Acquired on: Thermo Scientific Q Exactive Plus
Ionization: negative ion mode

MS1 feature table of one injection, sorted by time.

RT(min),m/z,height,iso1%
4.43,385.0240,1.3e5,17
4.44,479.1787,1.2e5,26
4.44,167.0352,1.2e5,-
4.45,370.0322,8.4e5,-
4.45,394.1259,1.4e5,-
4.46,292.1308,2.5e5,14
4.46,490.1619,2.2e5,19
4.47,346.1624,3.9e5,13
4.47,290.0998,2.2e5,10
4.47,388.1187,1.2e5,-
4.48,332.1256,1.2e6,16
4.48,259.1303,7.7e5,12
4.48,189.0771,1.3e5,-
4.48,362.1396,9.2e5,16
4.48,347.1213,7.0e5,13
4.48,569.2583,3.9e5,30
4.48,299.0711,2.3e5,15
4.48,502.2525,2.0e5,21
4.48,488.2158,1.6e5,29
4.48,380.1469,1.3e5,17
4.48,305.0342,1.2e5,-
4.48,574.2047,1.0e5,29
4.50,158.0824,1.0e6,7
4.50,374.1573,7.0e5,16
4.50,218.0496,2.2e5,9
4.50,371.0245,2.0e5,20
4.50,202.0725,1.3e5,-
4.50,204.0304,1.8e5,14
4.50,303.0183,1.4e5,-
4.52,183.0301,1.5e5,-
4.52,116.0506,1.8e5,-
4.52,371.0344,1.1e5,-
4.53,271.0704,3.0e5,13
4.53,249.0884,2.5e5,15
4.53,429.1543,1.9e5,23
4.53,493.1620,1.3e5,32
4.53,349.0133,1.3e5,18
4.54,352.0678,3.7e5,17
4.54,323.1351,2.7e5,17
4.54,613.1775,1.2e5,24
